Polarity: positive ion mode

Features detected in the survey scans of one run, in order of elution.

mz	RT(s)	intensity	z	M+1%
337.163	897	1.1e2	-	-
440.348	897	1.0e2	-	-
436.377	897	7.4e1	-	-
529.414	897	6.8e1	-	-
533.474	897	6.3e1	-	-
514.431	897	6.1e1	-	-
565.529	897	5.2e1	-	-
563.521	897	9.7e1	-	-
498.387	897	8.2e1	-	-
381.197	897	6.1e1	-	-
140.995	898	9.5e1	-	-
338.180	898	6.3e1	-	-
436.382	898	5.4e1	-	-
531.448	898	4.9e1	-	-
445.316	898	4.8e1	-	-
571.443	898	7.7e1	-	-
355.328	898	6.9e1	-	-
535.480	898	6.5e1	-	-
453.400	898	6.0e1	-	-
615.460	898	5.5e1	-	-
502.428	899	8.4e1	-	-
512.499	899	7.2e1	-	-
491.423	899	7.0e1	-	-
608.587	899	6.9e1	-	-
578.544	899	8.2e1	-	-
442.427	899	7.5e1	-	-
337.320	899	7.0e1	-	-
602.541	899	6.6e1	-	-
474.394	899	5.4e1	-	-
470.455	900	1.1e2	-	-
778.480	900	1.0e2	-	-
584.471	900	7.2e1	-	-
558.476	900	6.5e1	-	-
445.311	900	5.6e1	-	-
634.596	900	5.5e1	-	-
636.624	900	4.8e1	-	-
581.406	900	9.8e1	-	-
547.485	900	5.5e1	-	-
245.880	900	4.9e1	-	-
394.335	900	4.7e1	-	-
671.248	901	1.2e2	-	-
550.514	901	1.1e2	1	56
574.511	901	7.6e1	-	-
619.245	901	7.3e1	3	62
485.377	901	5.4e1	-	-
554.441	901	5.3e1	-	-
646.603	901	5.3e1	-	-
543.434	901	4.9e1	-	-
443.334	901	4.6e1	-	-
572.451	901	1.3e2	-	-
687.246	901	8.9e1	-	-
558.484	901	8.1e1	-	-
625.283	901	7.5e1	-	-
779.485	901	5.8e1	1	51
599.416	902	1.4e2	-	-
523.484	902	8.5e1	-	-
483.458	902	8.1e1	-	-
526.520	902	6.7e1	-	-
514.419	902	6.5e1	-	-
582.571	902	5.9e1	-	-
411.353	902	5.0e1	-	-
612.540	902	4.7e1	-	-
570.449	902	1.3e2	-	-
840.515	902	1.1e2	-	-
584.462	902	9.0e1	-	-
670.239	902	8.4e1	-	-
638.252	902	7.0e1	-	-
410.185	902	5.0e1	-	-
689.256	902	4.6e1	-	-
798.491	903	1.6e2	-	-
490.424	903	1.3e2	-	-
743.447	903	1.3e2	1	62
678.174	903	1.3e2	-	-
223.988	903	1.1e2	-	-
578.538	903	1.1e2	-	-
467.421	903	8.7e1	-	-
337.159	903	8.4e1	-	-
549.497	903	7.0e1	-	-
645.384	903	7.0e1	1	46
632.585	903	6.7e1	-	-
309.296	903	6.2e1	-	-
593.555	903	5.3e1	-	-
652.227	903	4.8e1	-	-
501.348	903	1.3e2	-	-
396.333	903	8.7e1	-	-
409.191	903	7.3e1	-	-
619.228	903	6.9e1	-	-
561.498	903	5.3e1	-	-
428.416	903	4.8e1	-	-
986.558	904	1.3e2	1	68
526.418	904	1.3e2	-	-
523.491	904	8.0e1	-	-
608.579	904	7.4e1	-	-
663.387	904	6.2e1	-	-
669.233	904	1.5e2	-	-
182.963	904	1.3e2	-	-
618.570	904	8.2e1	-	-
526.514	904	6.5e1	-	-
380.320	904	5.7e1	-	-
426.400	904	5.7e1	-	-
644.588	904	4.9e1	-	-
637.243	905	1.5e2	-	-
313.264	905	1.0e2	-	-
594.568	905	9.5e1	-	-
687.239	905	8.9e1	1	50
636.234	905	7.6e1	-	-
598.492	905	6.9e1	-	-
659.210	905	6.1e1	-	-
616.435	905	5.5e1	-	-
531.454	905	5.4e1	-	-
986.571	905	1.4e2	1	61
560.501	905	1.2e2	-	-
1244.493	905	1.1e2	-	-
794.480	905	9.4e1	1	58
799.469	905	8.4e1	-	-
770.447	905	7.7e1	-	-
505.443	905	7.6e1	-	-
500.407	905	5.3e1	-	-
448.374	905	5.3e1	-	-
605.564	905	5.0e1	-	-
679.167	906	1.3e2	-	-
440.348	906	1.2e2	-	-
654.246	906	1.0e2	-	-
291.257	906	7.7e1	-	-
817.407	906	7.7e1	1	66
685.225	906	7.5e1	-	-
423.345	906	6.4e1	-	-
440.421	906	6.3e1	-	-
771.466	906	6.2e1	-	-
621.839	906	6.0e1	-	-
554.424	906	5.6e1	-	-
463.395	906	4.6e1	-	-
564.529	906	1.3e2	-	-
512.497	906	1.0e2	-	-
620.577	906	1.0e2	-	-
702.510	906	9.1e1	-	-
817.421	906	7.6e1	-	-
547.487	906	6.4e1	-	-
517.432	906	5.9e1	-	-
584.436	907	1.5e2	-	-
644.234	907	9.2e1	-	-
604.559	907	9.1e1	-	-
621.609	907	7.0e1	-	-
632.594	907	6.9e1	-	-
619.238	907	6.7e1	-	-
426.392	907	6.0e1	-	-
605.548	907	5.8e1	-	-
841.512	907	5.3e1	-	-
474.388	907	5.2e1	-	-
245.875	907	5.0e1	-	-
635.231	907	7.6e1	-	-
591.542	907	7.1e1	-	-
786.448	907	6.0e1	-	-
477.405	907	6.0e1	-	-
703.238	907	6.0e1	-	-
716.523	907	5.7e1	-	-
607.567	907	5.4e1	-	-
724.391	907	5.3e1	-	-
662.626	907	4.8e1	-	-
481.441	908	1.0e2	-	-
596.593	908	5.8e1	-	-
141.957	908	5.7e1	-	-
611.467	908	4.8e1	-	-
528.409	908	1.6e2	-	-
484.368	908	1.2e2	-	-
611.455	908	5.1e1	-	-
620.591	909	9.8e1	-	-
563.509	909	7.1e1	-	-
630.558	909	6.9e1	-	-
621.592	909	6.7e1	-	-
517.437	909	6.5e1	-	-
773.490	909	4.8e1	-	-
435.351	909	4.7e1	-	-
676.637	909	4.6e1	-	-
396.327	909	8.2e1	-	-
394.337	909	6.0e1	-	-
786.460	909	5.9e1	-	-
471.465	909	4.7e1	-	-
464.409	910	1.2e2	-	-
113.016	910	1.2e2	-	-
523.482	910	1.0e2	-	-
574.516	910	1.0e2	1	52
476.410	910	9.4e1	-	-
502.422	910	9.4e1	-	-
593.566	910	6.8e1	-	-
401.194	910	6.4e1	-	-
379.300	910	5.6e1	-	-
412.376	910	4.6e1	-	-
456.445	910	9.9e1	-	-
571.456	910	8.6e1	-	-
618.577	910	8.2e1	-	-
469.443	910	8.0e1	-	-
600.524	910	7.1e1	-	-
309.292	910	6.2e1	-	-
795.497	910	6.1e1	-	-
448.383	910	4.8e1	-	-
454.428	911	1.4e2	-	-
144.982	911	1.0e2	-	-
579.542	911	7.6e1	-	-
616.562	911	7.0e1	-	-
